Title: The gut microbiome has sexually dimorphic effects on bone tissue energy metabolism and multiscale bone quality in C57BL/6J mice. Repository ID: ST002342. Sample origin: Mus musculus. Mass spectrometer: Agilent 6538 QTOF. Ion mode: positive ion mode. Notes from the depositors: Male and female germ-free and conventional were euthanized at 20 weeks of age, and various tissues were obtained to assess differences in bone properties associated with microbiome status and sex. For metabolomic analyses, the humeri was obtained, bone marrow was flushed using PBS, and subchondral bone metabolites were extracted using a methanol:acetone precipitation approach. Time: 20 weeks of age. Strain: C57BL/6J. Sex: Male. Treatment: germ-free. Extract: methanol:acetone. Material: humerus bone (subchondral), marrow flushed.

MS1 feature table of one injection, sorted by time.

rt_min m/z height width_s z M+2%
0.53 373.225 1.2e3 12 - -
0.55 107.965 4.3e3 39 - -
0.55 215.119 2.4e3 39 - -
0.55 217.041 2.3e3 39 - -
0.55 136.045 2.1e3 23 - -
0.55 282.271 1.7e3 12 - -
0.55 328.230 1.3e3 10 - -
0.55 158.026 1.2e3 12 - -
0.55 277.100 1.1e3 18 - -
0.58 176.062 5.8e3 39 - -
0.58 120.983 3.4e3 18 - -
0.58 104.104 2.8e3 40 - -
0.58 268.958 2.6e3 38 - -
0.58 267.113 1.7e3 11 - -
0.58 369.252 1.5e3 8 - -
0.60 144.977 4.6e3 16 - -
0.60 133.980 2.1e3 38 - -
0.60 213.139 1.3e3 12 - -
0.60 198.988 1.2e3 10 - -
0.60 284.326 1.2e3 16 - -
0.62 134.016 5.1e3 39 - -
0.62 298.965 2.8e3 12 - -
0.62 111.091 2.3e3 14 - -
0.62 312.033 1.9e3 35 - -
0.62 315.187 1.9e3 42 - -
0.62 158.018 1.5e3 14 - -
0.62 317.116 1.4e3 20 - -
0.62 241.039 1.2e3 19 - -
0.62 245.127 1.2e3 7 - -
0.64 507.324 1.2e3 14 - -
0.67 204.058 2.9e3 39 - -
0.67 233.072 2.4e3 39 - -
0.67 274.058 2.4e3 39 - -
0.67 190.039 2.2e3 15 - -
0.69 175.030 4.8e3 40 - -
0.69 198.125 2.6e3 43 - -
0.69 289.119 2.3e3 40 - -
0.69 106.062 2.3e3 42 - -
0.69 203.026 1.4e3 12 - -
0.69 297.164 1.4e3 10 - -
0.71 319.145 4.2e3 39 - -
0.71 215.124 2.2e3 11 - -
0.73 498.891 2.9e3 7 - -
0.73 160.031 2.7e3 39 - -
0.73 122.172 8.7e2 12 - -
0.76 288.150 3.5e3 40 - -
0.76 296.289 1.4e3 11 - -
1.64 787.450 6.2e3 5 - -
1.67 425.009 5.9e3 15 - -
1.67 217.256 5.0e3 19 - -
1.67 175.016 4.3e3 18 - -
1.67 818.462 4.0e3 8 - -
1.69 363.189 6.0e3 16 - -
1.71 217.241 5.1e3 10 - -
1.71 230.034 4.6e3 18 - -
1.73 309.985 5.5e3 12 - -
1.73 217.272 4.4e3 11 - -
1.73 217.344 4.3e3 16 - -
1.76 279.078 4.1e3 8 - -
1.80 509.252 6.3e3 18 - -
1.80 430.259 5.0e3 8 - -
1.80 217.395 3.5e3 11 - -
1.82 217.359 4.2e3 10 - -
1.85 315.002 4.8e3 11 - -
1.91 332.972 4.5e3 14 - -
1.91 226.100 3.7e3 8 - -
1.94 330.995 6.0e3 12 - -
1.96 329.043 6.7e3 22 - -
1.96 479.241 6.6e3 12 - -
1.98 913.618 4.8e3 26 - -
2.01 553.275 6.5e3 18 - -
2.01 150.993 5.1e3 8 - -
2.03 854.574 4.7e3 19 - -
2.03 870.596 4.3e3 7 - -
2.07 166.133 6.7e3 26 - -
2.07 261.617 6.3e3 15 - -
2.10 124.175 4.4e3 16 - -
2.10 261.847 4.1e3 7 - -
2.14 284.179 4.8e3 18 - -
2.16 287.967 4.6e3 8 - -
2.19 303.959 6.0e3 15 - -
2.19 305.501 4.1e3 8 - -
2.21 597.302 5.2e3 14 - -
2.23 160.132 6.7e3 14 - -
2.26 329.043 5.5e3 14 - -
2.28 215.139 6.0e3 19 - -
2.28 116.988 4.5e3 12 - -
2.28 305.543 3.7e3 10 - -
2.35 104.246 4.9e3 8 - -
2.39 200.970 5.8e3 22 - -
2.41 651.855 5.5e3 27 - -
2.41 991.606 4.6e3 25 - -
2.41 872.805 4.5e3 14 - -
2.44 475.799 6.7e3 11 2 -
2.44 974.775 4.6e3 8 - -
2.46 311.923 6.0e3 20 - -
2.46 821.808 5.9e3 11 - -
2.48 753.826 6.5e3 19 - -
2.48 328.917 6.4e3 8 - -
2.48 345.902 6.3e3 5 - -
2.48 838.804 6.1e3 7 - -
2.48 906.789 5.0e3 7 - -
2.51 413.891 6.0e3 5 - -
2.53 359.229 6.1e3 16 - -
2.53 889.799 5.1e3 11 - -
2.53 940.794 4.2e3 12 - -
2.55 124.160 5.4e3 11 - -
2.57 296.211 6.3e3 12 - -
2.57 719.843 5.9e3 20 - -
2.57 804.819 5.8e3 19 - -
2.57 787.831 4.7e3 5 - -
2.60 539.262 5.8e3 20 - -
2.60 198.125 4.8e3 20 - -
2.60 566.880 4.4e3 5 - -
2.64 978.594 5.2e3 5 - -
2.69 456.264 6.0e3 7 - -
2.71 257.069 5.6e3 12 - -
2.73 398.027 5.6e3 7 - -
2.75 104.325 3.9e3 10 - -
2.78 104.236 5.8e3 12 - -
2.78 526.833 5.1e3 7 - -
2.78 554.364 4.0e3 5 - -
2.78 124.191 3.7e3 7 - -
2.82 471.069 4.6e3 12 - -
2.82 358.143 4.6e3 10 - -
2.85 147.087 6.7e3 54 - -
2.85 583.285 5.3e3 16 - -
2.89 260.072 6.1e3 7 - -
2.91 459.211 6.8e3 11 - -
3.03 104.239 4.7e3 7 - -
3.05 627.317 4.2e3 10 - -
3.05 541.833 4.0e3 8 - -
3.07 481.406 5.8e3 11 - -
3.07 320.090 4.0e3 11 - -
3.10 104.257 4.8e3 19 - -
3.12 270.975 6.4e3 33 - -
3.12 294.938 5.4e3 11 - -
3.12 459.270 5.2e3 8 - -
3.12 104.229 5.0e3 26 - -
3.12 104.246 5.0e3 20 - -
3.12 104.268 4.5e3 16 - -
3.14 379.134 6.1e3 12 - -
3.16 503.235 5.2e3 11 - -
3.16 200.970 4.7e3 16 - -
3.16 529.310 4.1e3 7 - -
3.16 104.300 3.8e3 25 - -
3.21 598.391 6.1e3 18 2 -
3.23 573.340 6.7e3 22 2 -
3.23 581.321 5.4e3 10 - -
3.25 131.959 6.5e3 31 - -
3.28 336.925 6.6e3 14 - -
3.28 446.886 4.8e3 8 - -
3.28 770.841 4.2e3 16 - -
3.30 447.901 4.0e3 12 - -
3.32 542.327 5.7e3 11 - -
3.35 540.887 5.8e3 11 - -
3.35 420.882 5.5e3 20 - -
3.37 404.912 5.9e3 19 - -
3.37 634.865 4.8e3 20 - -
3.37 609.244 4.6e3 8 - -
3.39 164.139 5.4e3 27 - -
3.39 719.843 3.4e3 7 - -
3.41 176.141 5.4e3 33 - -
3.41 552.801 5.1e3 8 - -
3.41 676.854 5.1e3 20 - -
3.41 620.402 4.9e3 8 - -
3.41 123.939 4.5e3 5 - -
3.41 854.811 4.3e3 18 - -
3.41 786.826 4.1e3 14 - -
3.41 744.839 4.0e3 12 - -
3.44 472.898 6.4e3 22 - -
3.44 692.827 6.2e3 20 - -
3.44 122.923 5.2e3 12 - -
3.44 174.934 5.2e3 12 - -
3.44 151.126 5.0e3 31 - -
3.44 582.856 4.7e3 14 - -
3.44 514.872 3.7e3 7 - -
3.46 498.891 5.7e3 7 - -
3.46 624.846 5.6e3 19 - -
3.46 328.059 5.2e3 10 - -
3.46 306.078 5.2e3 7 - -
3.46 760.812 5.1e3 15 - -
3.46 352.897 4.8e3 15 - -
3.46 828.802 3.6e3 10 - -
3.48 217.051 6.4e3 10 - -
3.48 595.349 5.3e3 11 - -
3.48 596.334 4.7e3 10 - -
3.48 135.102 4.6e3 11 - -
3.48 488.867 4.5e3 20 - -
3.50 175.150 6.3e3 20 - -
3.50 588.343 5.1e3 10 2 -
3.50 198.125 4.4e3 11 - -
3.53 637.295 4.8e3 10 - -
3.55 266.846 5.5e3 14 - -
3.55 262.196 5.0e3 10 - -
3.57 107.070 6.8e3 20 - -
3.57 627.265 5.5e3 12 - -
3.57 196.860 4.5e3 10 - -
3.57 198.860 4.3e3 8 - -
3.59 222.864 6.0e3 29 - -
3.59 264.850 4.5e3 12 - -
3.59 111.088 4.4e3 15 - -
3.59 398.735 3.6e3 11 - -
3.59 642.591 2.4e3 5 - -
3.62 414.712 2.9e3 11 - -
3.64 272.787 5.7e3 12 - -
3.64 288.765 4.3e3 12 - -
3.64 440.717 2.8e3 8 - -
3.64 582.638 2.8e3 5 - -
3.66 204.118 5.8e3 15 - -
3.66 365.100 4.2e3 10 - -
3.71 224.862 4.1e3 19 - -
3.71 286.765 2.7e3 8 - -
3.75 104.733 4.3e3 12 - -
3.75 104.765 3.6e3 19 - -
3.78 116.887 5.8e3 25 - -
3.78 104.662 5.4e3 14 - -
3.78 105.179 4.1e3 16 - -
3.78 104.751 3.9e3 15 - -
3.78 210.013 3.6e3 10 - -
3.78 104.869 3.0e3 11 - -
3.78 424.737 3.0e3 12 - -
3.80 104.673 5.5e3 14 - -
3.80 104.680 5.4e3 14 - -
3.80 238.836 4.5e3 20 - -
3.80 104.819 3.4e3 14 - -
3.80 178.140 3.4e3 11 - -
3.80 240.834 3.1e3 19 - -
3.80 104.915 2.6e3 14 - -
3.82 104.627 6.8e3 11 - -
3.82 671.292 4.0e3 8 - -
3.82 588.841 3.6e3 8 - -
3.84 184.089 6.2e3 19 - -
3.84 596.325 4.5e3 8 - -
3.87 318.157 5.9e3 10 - -
3.89 218.170 6.2e3 12 - -
3.89 681.323 6.0e3 10 - -
3.89 134.028 4.4e3 20 - -
3.89 416.797 3.2e3 12 - -
3.91 166.128 3.2e3 14 - -
3.94 234.891 6.3e3 22 - -
3.94 226.158 5.5e3 27 - -
3.94 250.862 4.2e3 14 - -
3.94 229.149 3.6e3 12 - -
3.94 418.794 3.1e3 12 - -
3.94 328.053 2.7e3 7 - -
3.96 258.896 5.1e3 7 - -
3.96 264.844 4.5e3 19 - -
3.96 106.948 4.2e3 16 - -
3.96 426.825 3.6e3 12 - -
3.98 135.102 3.5e3 16 - -
4.00 290.096 4.0e3 11 - -
4.03 618.343 6.6e3 12 2 -
4.03 610.352 4.6e3 8 - -
4.07 334.949 6.4e3 10 - -
4.09 537.906 6.7e3 8 - -
4.09 323.033 6.1e3 15 - -
4.09 470.028 3.9e3 7 - -
4.12 392.909 5.7e3 8 - -
4.12 114.065 5.5e3 16 - -
4.12 350.920 4.0e3 5 - -
4.14 111.088 4.5e3 20 - -
4.14 295.930 4.1e3 18 - -
4.16 122.160 4.4e3 11 - -
4.19 226.152 5.0e3 27 - -
4.19 104.513 4.0e3 12 - -
4.19 134.028 3.3e3 10 - -
4.19 332.179 2.8e3 8 - -
4.21 311.898 6.2e3 16 - -
4.21 640.354 4.8e3 11 - -
4.23 232.891 6.7e3 16 - -
4.25 104.470 5.0e3 15 - -
4.25 216.918 4.9e3 8 - -
4.30 135.102 4.7e3 23 - -
4.30 724.431 3.8e3 8 - -
4.32 237.971 4.0e3 18 - -
4.34 164.139 4.0e3 23 - -
4.34 170.037 3.6e3 11 - -
4.37 370.175 5.9e3 8 - -
4.37 334.949 3.8e3 7 - -
4.37 131.959 3.8e3 18 - -
4.37 662.366 3.3e3 7 2 -
4.37 525.891 3.3e3 15 - -
4.37 389.916 2.8e3 14 - -
4.39 111.091 6.0e3 19 - -
4.39 416.910 5.6e3 23 - -
4.39 327.877 4.6e3 29 - -
4.39 364.901 4.0e3 10 - -
4.39 724.459 3.3e3 8 - -
4.41 106.062 5.0e3 64 - -
4.41 104.456 4.8e3 11 - -
4.41 670.356 4.8e3 10 - -
4.43 253.945 4.9e3 20 - -
4.43 541.866 4.1e3 14 - -
4.46 122.160 6.8e3 8 - -
4.46 169.168 6.4e3 50 - -
4.46 746.444 3.9e3 8 2 -
4.46 126.124 3.8e3 10 - -
4.46 405.892 3.4e3 10 - -
4.48 264.839 5.7e3 8 - -
4.48 269.917 5.5e3 19 - -
4.48 248.866 5.3e3 20 - -
4.48 353.877 4.6e3 15 - -
4.48 285.894 3.7e3 10 - -
4.50 394.869 4.6e3 5 - -
4.50 462.855 3.1e3 7 - -
4.57 112.050 6.7e3 12 - -
4.59 116.102 4.8e3 12 - -
4.66 392.688 6.6e3 5 - -
4.66 267.107 5.1e3 10 - -
4.78 115.048 6.7e3 8 - -
4.78 114.088 6.1e3 22 - -
4.78 301.049 5.3e3 7 - -
4.80 323.033 6.4e3 16 - -
4.80 113.105 5.1e3 26 - -
4.82 453.164 5.6e3 34 - -
4.89 744.545 6.2e3 7 - -
4.89 240.241 5.4e3 23 - -
4.93 214.222 4.5e3 7 - -
4.96 521.331 6.7e3 5 - -
4.96 612.003 6.4e3 8 - -
4.96 230.155 5.8e3 18 - -
4.96 287.932 5.7e3 12 - -
4.96 436.965 4.5e3 10 - -
4.98 245.950 6.3e3 15 - -
4.98 217.103 4.7e3 35 - -
4.98 552.016 4.6e3 5 - -
4.98 145.166 3.8e3 10 - -
4.98 590.023 3.6e3 5 - -
4.98 106.062 2.8e3 19 - -
5.00 212.140 6.4e3 64 - -
5.00 147.087 5.6e3 46 - -
5.00 371.011 4.8e3 8 - -
5.00 226.152 4.5e3 22 - -
5.00 206.100 3.4e3 8 - -
5.03 195.972 5.2e3 7 - -
5.05 274.196 5.4e3 11 - -
5.07 282.043 3.2e3 14 - -
5.09 124.435 3.1e3 7 - -
5.12 436.209 6.6e3 10 - -
5.12 849.435 5.6e3 8 - -
5.12 160.132 5.3e3 8 - -
5.12 124.307 4.9e3 14 - -
5.12 124.384 3.4e3 14 - -
5.12 332.034 3.1e3 19 - -
5.12 488.229 2.8e3 7 - -
5.14 341.023 4.1e3 10 - -
5.14 305.154 3.3e3 57 - -
5.16 114.891 5.7e3 33 - -
5.16 406.123 3.0e3 14 - -
5.16 124.474 2.6e3 11 - -
5.16 122.160 1.7e3 8 - -
5.18 124.295 4.3e3 10 - -
5.18 198.125 2.6e3 10 - -
5.21 858.515 6.3e3 18 1 -
5.21 409.276 5.0e3 12 - -
5.21 178.006 4.6e3 18 - -
5.21 196.128 3.4e3 8 - -
5.21 880.498 3.0e3 22 - -
5.21 351.050 2.4e3 7 - -
5.23 393.302 4.3e3 8 - -
5.23 266.068 2.6e3 15 - -
5.25 812.533 6.1e3 22 1 -
5.25 371.320 4.2e3 10 - -
5.25 554.282 4.1e3 11 - -
5.25 808.503 4.0e3 18 - -
5.25 114.088 3.6e3 37 - -
5.25 171.182 2.9e3 14 - -
5.27 240.235 3.8e3 18 - -
5.27 530.279 3.6e3 8 - -
5.27 215.961 3.6e3 19 - -
5.32 196.070 6.4e3 14 - -
5.32 132.099 5.7e3 29 - -
5.32 397.250 3.6e3 11 - -
5.32 130.155 2.8e3 41 - -
5.32 141.134 2.5e3 7 - -
5.34 458.228 6.0e3 7 - -
5.34 226.152 4.0e3 34 - -
5.34 124.315 3.3e3 8 - -
5.37 893.463 3.5e3 7 - -
5.37 788.534 3.1e3 14 - -
5.39 192.995 3.3e3 30 - -
5.41 131.050 3.1e3 10 - -
5.43 368.036 2.5e3 14 - -
5.46 169.055 4.6e3 14 - -
5.46 124.260 3.2e3 14 - -
5.46 790.547 2.5e3 10 - -
5.48 297.176 6.1e3 10 - -
5.48 359.084 4.8e3 14 - -
5.48 159.003 2.9e3 10 - -
5.48 147.075 2.6e3 8 - -
5.48 124.454 2.1e3 11 - -
5.50 260.948 3.4e3 18 - -
5.50 124.253 3.4e3 8 - -
5.50 262.946 3.1e3 10 - -
5.50 475.321 2.5e3 10 - -
5.52 320.905 2.3e3 10 - -
5.55 111.940 3.3e3 25 - -
5.57 128.069 2.8e3 11 - -
5.59 357.241 5.3e3 27 - -
